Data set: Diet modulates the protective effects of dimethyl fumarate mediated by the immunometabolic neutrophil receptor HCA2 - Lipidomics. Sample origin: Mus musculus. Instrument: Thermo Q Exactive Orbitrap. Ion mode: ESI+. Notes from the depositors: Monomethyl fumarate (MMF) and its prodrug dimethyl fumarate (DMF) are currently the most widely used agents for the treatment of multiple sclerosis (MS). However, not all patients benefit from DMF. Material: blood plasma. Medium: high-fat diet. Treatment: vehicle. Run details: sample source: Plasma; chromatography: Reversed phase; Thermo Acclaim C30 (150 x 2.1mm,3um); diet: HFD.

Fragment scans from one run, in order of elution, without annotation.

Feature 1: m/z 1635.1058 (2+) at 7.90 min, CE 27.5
top: 645.4881,621.4905
high: 829.5615,828.5560,804.5599,770.4857,769.4807,745.4827,646.4935,622.4914
mid: 2565.2200,1227.3009,1216.5579,719.4534,717.2332,705.7734,685.5328,595.4714,500.9549,372.9489,315.6340,229.9340

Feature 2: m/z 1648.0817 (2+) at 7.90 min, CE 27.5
top: 804.5615,621.4885
high: 907.9977,828.5593,805.5563,745.4780,645.4905,622.4903
mid: 1072.4386,940.7401,769.4857,746.4753,688.2606,439.4403,427.4753,395.6438,245.4030,240.2834,237.4677

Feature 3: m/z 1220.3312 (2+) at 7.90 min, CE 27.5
top: 646.4957,645.4846
high: 829.5630,828.5644,805.5547,804.5478,622.4979,621.4911
mid: 464.3626,456.5450,306.5179,295.7371,223.3638,217.8034

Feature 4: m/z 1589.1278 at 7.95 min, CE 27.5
top: 184.0740
mid: 623.4948,622.4908,621.4871,185.0774,146.9822
low: 806.5662,746.4852,125.0001

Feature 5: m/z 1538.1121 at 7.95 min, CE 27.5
top: 184.0740

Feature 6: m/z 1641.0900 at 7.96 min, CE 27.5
top: 184.0739
mid: 185.0772
low: 621.4909,124.9998

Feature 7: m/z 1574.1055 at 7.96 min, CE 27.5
top: 621.4889,146.9823
high: 805.5595,804.5579,745.4853,622.4949,184.0739
mid: 746.4841,679.8246,623.5029,607.4715,600.5098,599.5063,595.4722,581.6912,329.2140,320.1594,320.1174,317.1865,244.4793,190.9323,159.6989

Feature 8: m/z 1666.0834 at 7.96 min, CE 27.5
top: 184.0740
high: 621.4863,146.9821
mid: 1530.1650,1518.0232,804.5604,745.4851,645.4875,623.4987,622.4898,609.4902,599.5116,345.3896,246.5380,242.0152
low: 176.4639,176.4170,161.8066

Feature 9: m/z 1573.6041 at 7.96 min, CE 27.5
top: 621.4855,146.9821
high: 804.5517,745.4811,622.4940,607.4744,595.4713
mid: 1192.1125,997.1346,778.5438,746.4861,719.4633,674.9670,608.4719,599.5079,283.9237,198.0888,196.1568,184.0737,145.3605,135.0513,110.9160

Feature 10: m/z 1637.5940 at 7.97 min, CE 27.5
top: 184.0741
high: 621.4875,146.9824
mid: 805.5556,804.5598,745.4825,680.0577,622.4927,599.5087,581.5339
low: 273.9783,266.8985,198.0892,189.6865,185.2531,141.5270,125.0000

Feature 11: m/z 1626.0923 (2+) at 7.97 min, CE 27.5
top: 805.5563,804.5496,621.4843
high: 2967.1711,2540.5608,782.5674,746.4833,745.4819,622.4974
mid: 1697.6464,783.5670,683.0639,599.5092,517.5066,492.8590,466.7307,333.6736

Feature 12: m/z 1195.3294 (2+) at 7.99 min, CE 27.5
top: 621.4876
high: 804.5543,745.4810,622.4908
mid: 805.5583,746.4849,600.5081,599.5062
low: 465.2382

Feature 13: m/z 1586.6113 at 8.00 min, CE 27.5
top: 621.4873
high: 804.5542,745.4803,146.9823
mid: 622.4896,599.5050,198.0897
low: 805.5591,746.4825,465.2391

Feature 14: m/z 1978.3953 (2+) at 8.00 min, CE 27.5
top: 804.5542,745.4807,621.4882
high: 805.5576,746.4849,622.4919
mid: 806.5615,745.3483,623.4962,600.5136,599.5015
low: 2035.9066,1442.1168,841.4976,761.7123,747.4859,465.2422

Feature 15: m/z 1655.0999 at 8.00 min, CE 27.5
top: 621.4875
high: 805.5624,804.5579,745.4819,622.4901,146.9824
mid: 1480.5146,760.8648,758.9153,751.3403,746.4901,600.5110,599.5091,465.2366,331.8976,318.5228,264.8516,210.2096,196.4453,184.0739,170.1293
low: 160.8943

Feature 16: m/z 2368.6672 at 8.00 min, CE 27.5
top: 621.4868
high: 804.5538,745.4756
mid: 1185.0647,805.5520,746.4891,738.9769,622.4916,599.5054,536.5902,480.1620,307.0418,205.9432,198.0896,190.3558,179.9055
low: 162.5047

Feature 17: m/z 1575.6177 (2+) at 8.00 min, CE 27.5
top: 804.5554,745.4836,621.4850,502.3320
high: 805.5591,782.5768,746.4891,622.4915
mid: 2947.4011,2536.8433,1727.4471,1184.3447,806.5670,759.0803,682.7439,623.4941,599.5038,431.9189,429.3688,344.4711,253.2674

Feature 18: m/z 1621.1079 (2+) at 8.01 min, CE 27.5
top: 804.5546,745.4850,621.4866
high: 805.5580,746.4893,622.4927
mid: 2805.0037,599.5089,387.5300,303.7008

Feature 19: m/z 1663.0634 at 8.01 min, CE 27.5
top: 621.4868,184.0740
high: 804.5557,745.4874,622.4915,146.9823
mid: 1359.2977,746.4880,684.6354,645.4878,601.5082,599.5040,595.4733,281.7937,162.5207,147.7433

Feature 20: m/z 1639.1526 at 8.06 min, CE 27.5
top: 184.0739
high: 621.4877
mid: 804.5544,745.4820,599.5098,185.0770,146.9822
low: 622.4900

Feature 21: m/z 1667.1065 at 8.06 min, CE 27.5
top: 184.0739
mid: 185.0773
low: 621.4859,124.9999

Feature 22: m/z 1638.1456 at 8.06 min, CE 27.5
top: 184.0738
mid: 804.5531,672.5080,622.4899,621.4878,146.9816
low: 805.5682,746.4859,745.4795

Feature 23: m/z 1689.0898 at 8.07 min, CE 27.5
top: 621.4879
high: 804.5507,745.4810,146.9822
mid: 945.9429,762.6409,622.4949,599.5043,534.5511,294.6223,257.4999,184.0734,169.2280
low: 173.4323,164.7369,139.6556,128.9579

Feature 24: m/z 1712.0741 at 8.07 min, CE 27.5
top: 621.4888
high: 804.5564,745.4847,622.4951,146.9823
mid: 1625.1696,805.5584,767.6226,658.4293,599.5055,539.3525,307.3920,305.4553,283.6391,202.3253,184.0738,182.8132,151.3716,143.6007

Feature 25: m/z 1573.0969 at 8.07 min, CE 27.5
top: 621.4878,607.4745,146.9812
high: 1012.9628,808.2947,804.5591,745.4858,644.6945,622.4933,608.4746,599.5063,552.2537,184.0733
mid: 217.5455,154.6325,115.8927

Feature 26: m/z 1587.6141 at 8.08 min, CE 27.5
top: 622.4910,621.4872
high: 804.5543,746.4837,745.4789,146.9822
mid: 805.5595,600.5114,599.5044,465.2391,198.0893,184.0740
low: 623.4970,622.3882

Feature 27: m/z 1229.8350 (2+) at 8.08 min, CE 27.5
top: 804.5535,745.4791,621.4858
high: 805.5623,622.4944
mid: 2111.7720,746.4867,599.5054,502.3313,445.4765,343.6249,337.0149,324.5964,280.9662,267.4792

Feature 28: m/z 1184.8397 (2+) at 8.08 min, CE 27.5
top: 1780.4189,1059.7959,621.4840,416.0476,184.0731
high: 673.1111,172.0291

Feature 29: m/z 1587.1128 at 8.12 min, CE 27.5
top: 622.4919,621.4868
high: 804.5551,746.4838,745.4781,146.9823
mid: 805.5569,600.5103,599.5065,198.0893,184.0737
low: 1062.2156,1013.9741,466.5437,465.2447,324.5974,271.9979,271.5643

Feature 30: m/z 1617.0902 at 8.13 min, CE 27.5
top: 184.0739
mid: 706.0482,622.4960,566.3972,462.5113,447.8230,401.3756,305.8578,290.1366,272.2872
low: 211.8077,150.5831,146.9822,125.0008,121.6173
